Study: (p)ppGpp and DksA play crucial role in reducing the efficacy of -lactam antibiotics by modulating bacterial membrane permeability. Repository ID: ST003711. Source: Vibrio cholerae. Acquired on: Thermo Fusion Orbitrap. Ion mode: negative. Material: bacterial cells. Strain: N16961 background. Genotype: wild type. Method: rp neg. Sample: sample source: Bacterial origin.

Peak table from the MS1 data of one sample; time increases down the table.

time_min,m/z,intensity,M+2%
11.63,192.929,2.7e4,-
11.63,660.369,2.6e4,-
11.63,537.146,2.3e4,-
11.63,367.231,1.3e4,-
11.63,399.156,1.2e4,-
11.63,254.990,1.2e4,-
11.63,465.146,1.1e4,-
11.63,449.219,1.1e4,-
11.63,605.133,1.1e4,-
11.63,272.981,8.7e3,-
11.63,356.999,8.4e3,-
11.63,713.438,8.3e3,-
11.63,436.986,7.3e3,-
11.63,301.012,7.2e3,-
11.63,776.552,6.1e3,-
11.66,192.989,1.5e4,-
11.66,117.919,1.5e4,-
11.66,228.964,1.3e4,-
11.66,476.178,1.3e4,-
11.66,304.987,1.1e4,-
11.66,262.992,1.1e4,-
11.66,170.987,1.0e4,-
11.66,90.994,8.5e3,-
11.66,365.004,7.6e3,-
11.69,718.528,3.1e4,-
11.69,159.979,2.6e4,-
11.69,815.506,1.7e4,-
11.69,645.264,1.7e4,-
11.69,639.247,1.6e4,-
11.69,702.472,1.2e4,-
11.69,222.984,1.2e4,-
11.69,218.988,1.0e4,-
11.69,464.998,8.2e3,-
11.69,238.995,7.7e3,-
11.69,881.478,7.5e3,-
11.72,813.491,2.5e4,-
11.72,784.512,2.3e4,-
11.72,148.950,2.1e4,-
11.72,173.926,1.9e4,-
11.72,129.936,1.7e4,-
11.72,128.950,1.7e4,-
11.72,150.999,9.9e3,-
11.72,262.976,7.5e3,-
11.72,274.996,6.8e3,-
11.72,750.528,6.7e3,-
11.75,286.970,1.0e4,-
11.75,272.959,7.3e3,-
11.75,290.934,7.2e3,-
11.78,178.949,3.1e4,-
11.78,130.983,2.8e4,-
11.78,356.924,2.7e4,-
11.78,113.926,2.5e4,-
11.78,216.937,1.9e4,-
11.78,114.934,1.7e4,-
11.78,294.982,1.6e4,-
11.78,98.939,1.5e4,-
11.78,352.912,1.2e4,-
11.78,114.990,1.2e4,-
11.78,132.942,1.2e4,-
11.78,198.932,1.1e4,-
11.78,246.937,1.0e4,-
11.78,260.916,8.7e3,-
11.78,145.923,8.3e3,-
11.78,288.992,8.0e3,-
11.78,150.947,7.6e3,-
11.81,160.976,3.1e4,-
11.81,170.871,2.6e4,-
11.81,424.912,2.0e4,-
11.81,704.488,1.7e4,-
11.81,218.982,1.7e4,-
11.81,278.908,1.6e4,-
11.81,133.923,1.4e4,-
11.81,434.872,1.4e4,-
11.81,163.897,1.3e4,-
11.81,235.858,1.3e4,-
11.81,162.999,1.2e4,-
11.81,284.925,1.1e4,-
11.81,676.456,9.4e3,-
11.81,212.979,9.4e3,-
11.81,260.902,9.3e3,-
11.81,128.878,9.2e3,-
11.81,486.882,9.2e3,-
11.81,133.008,8.8e3,-
11.81,136.932,8.2e3,-
11.81,243.890,8.2e3,-
11.81,218.934,7.7e3,-
11.81,414.883,6.1e3,-
11.84,164.836,3.1e4,-
11.84,294.885,2.2e4,-
11.84,502.860,2.0e4,-
11.84,498.848,1.9e4,-
11.84,82.954,1.7e4,-
11.84,370.887,1.7e4,-
11.84,172.868,1.7e4,-
11.84,302.899,1.6e4,-
11.84,328.881,1.4e4,-
11.84,205.840,1.3e4,-
11.84,441.127,1.2e4,-
11.84,118.992,1.2e4,-
11.84,119.907,1.2e4,-
11.84,218.989,1.2e4,-
11.84,396.146,1.1e4,-
11.84,271.835,1.1e4,-
11.84,706.822,1.0e4,-
11.84,322.887,1.0e4,-
11.84,554.869,1.0e4,-
11.84,91.014,1.0e4,-
11.84,296.882,9.3e3,-
11.84,281.864,8.5e3,-
11.84,344.979,8.2e3,-
11.84,418.895,8.1e3,-
11.84,328.890,7.4e3,-
11.84,825.469,7.2e3,-
11.84,296.951,6.5e3,-
11.84,292.987,5.9e3,-
11.87,389.892,2.3e4,-
11.87,234.912,2.3e4,-
11.87,570.847,2.2e4,-
11.87,156.930,2.1e4,-
11.87,233.861,1.8e4,-
11.87,168.989,1.7e4,-
11.87,362.873,1.7e4,-
11.87,207.837,1.6e4,-
11.87,126.881,1.6e4,-
11.87,279.867,1.4e4,-
11.87,194.924,1.1e4,-
11.87,125.873,1.0e4,-
11.87,447.850,8.2e3,-
11.87,373.914,7.5e3,-
11.87,270.906,6.6e3,-
11.87,346.895,6.5e3,-
11.87,146.983,6.4e3,-
11.87,417.000,6.1e3,-
11.90,182.859,2.7e4,-
11.90,469.284,1.8e4,-
11.90,566.835,1.7e4,-
11.90,334.898,1.7e4,-
11.90,638.835,1.7e4,-
11.90,184.858,1.6e4,-
11.90,190.891,1.4e4,-
11.90,388.874,1.1e4,-
11.90,154.898,1.1e4,-
11.90,94.925,1.1e4,-
11.90,269.838,9.9e3,-
11.90,330.878,8.9e3,-
11.90,189.932,8.6e3,-
11.90,438.874,8.3e3,-
11.90,201.889,8.2e3,-
11.90,320.849,7.7e3,-
11.90,446.833,6.4e3,-
11.90,159.982,6.3e3,-
11.90,84.951,6.0e3,-
11.93,138.869,2.3e4,-
11.93,430.860,2.3e4,-
11.93,134.895,2.2e4,-
11.93,138.871,1.9e4,-
11.93,385.880,1.9e4,-
11.93,188.894,1.8e4,-
11.93,317.892,1.8e4,-
11.93,305.927,1.6e4,-
11.93,456.862,1.4e4,-
11.93,320.887,1.4e4,-
11.93,593.854,1.3e4,-
11.93,296.890,1.2e4,-
11.93,199.851,1.2e4,-
11.93,358.861,1.1e4,-
11.93,321.211,1.1e4,-
11.93,144.904,9.9e3,-
11.93,290.874,9.6e3,-
11.93,799.454,9.4e3,-
11.93,176.952,9.2e3,-
11.93,426.848,8.1e3,-
11.93,412.899,7.9e3,-
11.93,871.474,7.8e3,-
11.93,396.868,7.7e3,-
11.93,373.905,7.7e3,-
11.93,292.871,7.6e3,-
11.93,344.911,7.5e3,-
11.93,318.852,7.4e3,-
11.93,360.858,7.3e3,-
11.93,654.808,7.2e3,-
11.93,222.886,6.9e3,-
11.93,387.877,6.8e3,-
11.93,514.821,5.8e3,-
11.93,158.847,5.5e3,-
11.96,321.904,3.0e4,-
11.96,181.917,2.5e4,-
11.96,436.877,2.5e4,-
11.96,457.879,2.2e4,-
11.96,644.851,1.8e4,-
11.96,182.861,1.8e4,-
11.96,202.918,1.6e4,-
11.96,92.928,1.6e4,-
11.96,525.867,1.5e4,-
11.96,249.905,1.5e4,-
11.96,492.899,1.5e4,-
11.96,199.849,1.4e4,-
11.96,110.943,1.2e4,-
11.96,873.490,1.1e4,-
11.96,453.868,1.0e4,-
